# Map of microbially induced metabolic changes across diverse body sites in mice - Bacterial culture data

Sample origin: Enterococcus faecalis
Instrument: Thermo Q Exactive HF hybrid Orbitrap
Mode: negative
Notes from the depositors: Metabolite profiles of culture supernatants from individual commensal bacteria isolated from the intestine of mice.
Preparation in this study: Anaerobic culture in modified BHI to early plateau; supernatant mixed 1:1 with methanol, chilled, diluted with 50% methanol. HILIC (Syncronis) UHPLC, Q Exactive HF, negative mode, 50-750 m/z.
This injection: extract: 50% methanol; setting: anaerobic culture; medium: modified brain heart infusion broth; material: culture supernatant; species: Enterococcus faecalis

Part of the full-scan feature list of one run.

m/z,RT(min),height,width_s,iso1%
97.931,9.60,2.7e4,11,-
101.941,9.60,2.3e4,4,-
115.943,9.60,1.6e4,9,-
145.931,9.62,1.9e4,7,-
100.926,9.63,4.9e4,4,-
128.928,9.67,3.3e4,94,-
100.952,9.67,2.0e4,20,-
145.931,9.68,2.2e4,6,-
100.914,9.68,2.0e4,20,-
137.891,9.68,1.9e4,84,-
119.034,9.68,1.2e4,20,-
100.926,9.71,4.7e4,4,-
101.941,9.72,2.7e4,6,-
100.926,9.73,5.0e4,11,-
119.924,9.74,1.1e4,32,-
145.931,9.76,2.1e4,5,-
75.008,9.77,1.6e4,75,-
328.809,9.78,3.3e4,75,-
116.035,9.78,3.2e4,55,-
352.852,9.78,1.1e4,67,-
312.835,9.79,4.3e4,62,23
101.941,9.79,2.4e4,5,-
145.931,9.81,1.8e4,4,-
114.934,9.85,2.6e4,27,-
100.926,9.86,4.3e4,3,-
101.941,9.86,2.2e4,4,-
145.931,9.87,1.6e4,9,-
117.055,9.87,1.2e4,169,-
100.914,9.88,1.8e4,40,-
116.035,9.90,3.1e4,5,-
236.928,9.90,1.5e4,161,-
100.926,9.91,4.1e4,3,-
117.919,9.92,5.3e4,20,-
96.969,9.96,2.7e4,7,-
117.928,9.98,4.8e4,14,-
96.969,10.09,2.2e4,20,-
97.931,10.12,1.8e4,7,-
146.927,10.15,1.2e4,3,-
207.930,10.16,7.6e4,105,-
100.926,10.17,2.8e4,4,-
146.927,10.19,1.1e4,36,-
100.926,10.20,3.2e4,14,-
117.928,10.25,3.7e4,4,-
117.928,10.29,3.5e4,20,-
97.931,10.29,1.3e4,5,-
117.919,10.30,4.1e4,17,-
114.934,10.30,1.7e4,14,-
101.941,10.31,1.8e4,13,-
97.931,10.33,1.4e4,11,-
209.833,10.35,2.7e4,99,-
100.926,10.39,2.7e4,5,-
96.969,10.39,1.8e4,13,-
205.839,10.44,9.4e4,50,1
217.864,10.44,4.3e4,106,4
125.873,10.44,2.5e4,59,-
215.867,10.45,7.1e4,56,-
116.035,10.46,2.7e4,13,-
114.934,10.53,1.4e4,11,-
101.941,10.57,1.4e4,12,-
100.926,10.58,2.1e4,4,-
117.919,10.59,2.9e4,20,-
331.106,10.59,1.1e4,20,19
96.969,10.60,1.3e4,5,-
116.035,10.64,2.4e4,8,-
100.926,10.64,1.7e4,5,-
127.870,10.68,1.4e4,98,-
117.928,10.70,3.1e4,7,-
114.934,10.70,1.4e4,30,-
101.941,10.70,1.1e4,7,-
116.035,10.78,2.4e4,4,-
125.873,10.78,2.2e4,5,-
100.926,10.78,2.1e4,3,-
117.928,10.79,2.6e4,7,-
101.941,10.79,1.1e4,6,-
116.035,10.87,2.2e4,7,-
100.926,10.91,2.0e4,12,-
257.818,10.91,1.2e4,10,-
197.807,10.92,4.9e4,57,-
117.928,10.92,2.5e4,3,-
195.810,10.93,4.3e4,57,-
117.919,10.93,2.7e4,17,-
199.804,10.93,2.3e4,58,-
116.035,10.96,2.2e4,3,-
100.926,11.01,1.7e4,5,-
101.941,11.03,1.2e4,11,-
117.928,11.06,2.6e4,11,8
116.035,11.07,2.1e4,9,-
117.928,11.16,2.6e4,6,-
100.926,11.16,1.7e4,4,-
114.934,11.16,1.2e4,12,-
116.035,11.20,2.1e4,5,-
117.919,11.25,2.9e4,8,-
116.035,11.25,2.0e4,7,-
116.035,11.39,2.1e4,6,-
100.926,11.42,1.8e4,11,-
117.928,11.45,2.4e4,8,-
100.926,11.51,1.7e4,20,-
142.928,11.56,4.0e4,45,-
118.924,11.56,3.4e4,2,-
116.035,11.56,2.2e4,12,-
117.919,11.59,2.8e4,23,-
114.934,11.61,1.1e4,8,-
116.920,11.63,1.1e5,6,-
117.928,11.63,2.5e4,6,-
117.919,11.75,2.6e4,5,-
116.035,11.75,1.9e4,5,6
100.926,11.75,1.4e4,4,-
117.928,11.77,2.8e4,11,-
117.919,11.83,2.5e4,7,-
116.035,11.83,2.1e4,3,-
100.926,11.89,1.4e4,5,-
100.926,11.97,1.6e4,6,-
